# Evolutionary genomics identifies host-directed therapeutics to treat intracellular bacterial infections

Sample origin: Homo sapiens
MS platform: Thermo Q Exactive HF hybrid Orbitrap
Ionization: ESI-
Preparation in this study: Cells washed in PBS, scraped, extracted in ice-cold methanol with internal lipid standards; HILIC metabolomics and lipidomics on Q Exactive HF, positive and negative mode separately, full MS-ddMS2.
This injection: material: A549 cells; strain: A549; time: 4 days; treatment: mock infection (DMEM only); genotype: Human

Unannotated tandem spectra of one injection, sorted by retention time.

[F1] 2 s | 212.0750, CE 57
++++ (>60%):
54.2626 58.5780 65.8769 79.5452 88.7284 137.7731 143.5928

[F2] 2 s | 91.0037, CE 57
++++ (>60%):
63.9240 74.1899

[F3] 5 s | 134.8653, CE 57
++++ (>60%):
55.1944 55.2493 60.7571 68.8123 96.8844 126.0589

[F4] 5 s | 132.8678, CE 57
++++ (>60%):
105.2027

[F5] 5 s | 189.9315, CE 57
++++ (>60%):
57.4203 73.8631 86.3411 118.4410 166.0240 179.8378

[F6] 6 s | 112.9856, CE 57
++++ (>60%):
68.5564 101.7772

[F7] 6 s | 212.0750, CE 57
++++ (>60%):
74.3911 98.1137 150.6557 160.5764

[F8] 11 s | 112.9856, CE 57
++++ (>60%):
53.4250 66.5900 74.6769 83.5564 94.6974 102.3534

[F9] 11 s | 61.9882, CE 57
++++ (>60%):
50.4757 52.6520 52.8914 53.2503 53.2533 53.6237 55.0363 57.2514 60.0592

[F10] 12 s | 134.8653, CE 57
++++ (>60%):
59.3345 63.9834 72.8324 77.2888 83.9884 91.8060 99.1151 123.4425

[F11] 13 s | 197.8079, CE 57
++++ (>60%):
52.9578 56.6039 59.0110 61.8178

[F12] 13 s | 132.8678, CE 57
++++ (>60%):
75.2954 118.4409

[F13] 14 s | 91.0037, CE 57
++++ (>60%):
77.1631 77.2276 89.3647

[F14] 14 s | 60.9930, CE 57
++++ (>60%):
61.1247

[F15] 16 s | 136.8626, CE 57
++++ (>60%):
59.9895 73.2086 88.7978

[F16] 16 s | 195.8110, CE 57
++++ (>60%):
70.1500 73.6786 75.8919 83.1845 98.3774 118.4478 120.4971

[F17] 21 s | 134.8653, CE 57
++++ (>60%):
65.3871 65.4813 79.0918 98.1593 103.6604 114.6066

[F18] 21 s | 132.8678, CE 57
++++ (>60%):
77.5929 101.5071 128.1389

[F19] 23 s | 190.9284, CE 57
++++ (>60%):
56.5465 68.2695 101.4685 103.0175 120.5859

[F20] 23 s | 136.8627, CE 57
++++ (>60%):
50.0495 58.1377 68.7566 69.2219 92.6722 108.9288 131.3325 132.1562 132.8125

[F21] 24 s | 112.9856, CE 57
++++ (>60%):
50.1060 55.1541 56.8813 58.7905 78.4158 104.9171

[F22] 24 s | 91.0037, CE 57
++++ (>60%):
50.5958 78.1565

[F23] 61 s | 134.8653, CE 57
++++ (>60%):
134.8653
+ (<5%):
134.8345 134.8899 134.9004

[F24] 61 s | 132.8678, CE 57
++++ (>60%):
132.8678
+ (<5%):
132.8329 132.8443 132.8973

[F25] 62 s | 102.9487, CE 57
++++ (>60%):
57.3155 87.9250 93.5792 94.2339
+++ (25-60%):
56.7896 74.2732 75.8720

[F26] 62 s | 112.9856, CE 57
++++ (>60%):
88.4001 90.3223 95.8306

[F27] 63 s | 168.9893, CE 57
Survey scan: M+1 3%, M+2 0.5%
++++ (>60%):
168.9893
++ (5-25%):
125.0968
+ (<5%):
75.0055 85.1080 104.9078 124.8856 151.0219

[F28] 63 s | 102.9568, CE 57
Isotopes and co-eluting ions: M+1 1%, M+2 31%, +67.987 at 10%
++++ (>60%):
87.9251
+++ (25-60%):
74.9616

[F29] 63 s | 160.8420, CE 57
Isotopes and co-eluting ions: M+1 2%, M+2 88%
++++ (>60%):
160.8421
+ (<5%):
112.1453 120.1480 120.9906 130.0129

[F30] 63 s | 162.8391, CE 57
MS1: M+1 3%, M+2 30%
++++ (>60%):
162.8392
++ (5-25%):
118.9925
+ (<5%):
92.9956 119.0503 142.9927

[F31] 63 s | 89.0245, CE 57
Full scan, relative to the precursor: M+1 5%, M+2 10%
++++ (>60%):
89.0244
+ (<5%):
50.6321

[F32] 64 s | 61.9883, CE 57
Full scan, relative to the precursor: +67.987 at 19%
++++ (>60%):
61.9883

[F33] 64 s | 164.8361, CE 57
++++ (>60%):
164.8361
+ (<5%):
57.0298 78.9590 96.9703 116.9958

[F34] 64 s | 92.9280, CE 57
++++ (>60%):
92.9281
++ (5-25%):
54.8304 75.7965 86.9254

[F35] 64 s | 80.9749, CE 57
++++ (>60%):
56.6460

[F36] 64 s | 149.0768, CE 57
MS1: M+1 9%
++++ (>60%):
149.0767
+ (<5%):
65.9983 121.0820 130.0602 146.0550

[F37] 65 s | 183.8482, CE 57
++++ (>60%):
57.9755
+++ (25-60%):
183.8483

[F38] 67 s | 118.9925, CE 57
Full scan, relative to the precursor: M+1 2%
++++ (>60%):
118.9928
+++ (25-60%):
68.9958
++ (5-25%):
79.0796

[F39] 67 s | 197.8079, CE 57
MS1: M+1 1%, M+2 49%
++++ (>60%):
162.8392 197.8080
+++ (25-60%):
160.8421

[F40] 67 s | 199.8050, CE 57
++++ (>60%):
162.8391 164.8361 199.8050

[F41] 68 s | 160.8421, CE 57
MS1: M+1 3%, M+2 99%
++++ (>60%):
160.8421
+ (<5%):
160.8017 160.8738 160.8904

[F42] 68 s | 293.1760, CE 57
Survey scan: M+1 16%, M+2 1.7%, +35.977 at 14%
++++ (>60%):
221.1546 236.1054
+++ (25-60%):
148.0532 220.1469
++ (5-25%):
71.0139 177.0925 192.1155 205.1243 293.1752
+ (<5%):
59.0256 80.9600 83.9671 138.8393 190.0997 192.9985 204.1162 219.2458

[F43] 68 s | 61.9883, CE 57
++++ (>60%):
61.9882

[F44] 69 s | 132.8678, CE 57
++++ (>60%):
132.8679
++ (5-25%):
115.9205
+ (<5%):
58.0569 83.9944 104.9234

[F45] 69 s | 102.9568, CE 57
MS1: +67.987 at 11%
++++ (>60%):
56.6640 57.0347 71.8991

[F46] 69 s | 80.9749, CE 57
++++ (>60%):
54.0540 61.3018 77.7863

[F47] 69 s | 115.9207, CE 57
++++ (>60%):
99.9258 115.9206
+ (<5%):
58.3019 60.4367 76.6800

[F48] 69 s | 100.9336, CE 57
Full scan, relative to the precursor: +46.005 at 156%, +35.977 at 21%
++++ (>60%):
63.9125 100.9337

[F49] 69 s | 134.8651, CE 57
++++ (>60%):
134.8653
+ (<5%):
56.9642

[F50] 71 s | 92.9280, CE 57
++++ (>60%):
92.9281
++ (5-25%):
52.8197 83.6330 84.6130

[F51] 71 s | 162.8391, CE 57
++++ (>60%):
162.8391
+ (<5%):
92.9957 118.9928 119.0501

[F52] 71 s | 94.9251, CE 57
++++ (>60%):
94.9250
+++ (25-60%):
76.9701
++ (5-25%):
59.0139 59.0180

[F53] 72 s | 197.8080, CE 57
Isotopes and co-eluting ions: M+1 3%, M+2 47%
++++ (>60%):
162.8391 197.8080
+++ (25-60%):
160.8421

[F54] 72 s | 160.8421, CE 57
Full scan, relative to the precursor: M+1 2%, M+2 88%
++++ (>60%):
160.8421
+ (<5%):
116.9284

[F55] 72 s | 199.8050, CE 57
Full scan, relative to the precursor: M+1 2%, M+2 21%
++++ (>60%):
162.8391 164.8360 199.8049
+ (<5%):
71.9790

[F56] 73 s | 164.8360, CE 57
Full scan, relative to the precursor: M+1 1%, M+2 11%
++++ (>60%):
164.8360
+ (<5%):
79.9575

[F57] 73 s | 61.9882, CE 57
++++ (>60%):
61.9882

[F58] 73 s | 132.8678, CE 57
++++ (>60%):
132.8679
++ (5-25%):
115.9207
+ (<5%):
78.4157 78.6727 96.4701 109.7962

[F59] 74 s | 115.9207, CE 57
++++ (>60%):
99.9258 115.9206
+ (<5%):
82.9131

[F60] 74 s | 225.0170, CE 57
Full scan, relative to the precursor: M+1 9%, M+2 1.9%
++++ (>60%):
96.9600 204.9888
+++ (25-60%):
178.8327

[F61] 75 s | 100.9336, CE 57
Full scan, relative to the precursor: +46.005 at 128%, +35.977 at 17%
++++ (>60%):
100.9337
+++ (25-60%):
86.1065

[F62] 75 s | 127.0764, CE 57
++++ (>60%):
115.8009

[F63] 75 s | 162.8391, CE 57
++++ (>60%):
162.8391
+ (<5%):
92.9957 118.9926 119.0499 142.9930

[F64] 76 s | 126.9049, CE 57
++++ (>60%):
126.9049
+ (<5%):
126.8825 126.9334

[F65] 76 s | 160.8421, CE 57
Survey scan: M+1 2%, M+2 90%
++++ (>60%):
160.8421
+ (<5%):
160.8106 160.8821

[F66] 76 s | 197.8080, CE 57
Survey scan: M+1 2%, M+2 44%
++++ (>60%):
162.8391 197.8080
+++ (25-60%):
160.8422

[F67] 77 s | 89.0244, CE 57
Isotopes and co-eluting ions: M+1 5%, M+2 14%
++++ (>60%):
89.0244
++ (5-25%):
75.8020

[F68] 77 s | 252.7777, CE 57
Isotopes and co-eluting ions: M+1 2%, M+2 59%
++++ (>60%):
126.9050
+++ (25-60%):
252.7780

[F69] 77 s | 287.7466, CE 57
++++ (>60%):
160.8421
+ (<5%):
126.9048 287.7471

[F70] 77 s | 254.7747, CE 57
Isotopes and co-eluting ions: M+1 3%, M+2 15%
++++ (>60%):
126.9049
+++ (25-60%):
254.7746
+ (<5%):
211.1701

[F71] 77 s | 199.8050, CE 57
++++ (>60%):
162.8391 164.8360 199.8051
+ (<5%):
156.1026

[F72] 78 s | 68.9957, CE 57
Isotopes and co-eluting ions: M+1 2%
++++ (>60%):
68.9957

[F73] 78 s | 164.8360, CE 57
++++ (>60%):
164.8362
+ (<5%):
61.5832 61.5880 64.1473

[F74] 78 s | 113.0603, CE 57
++++ (>60%):
68.9957
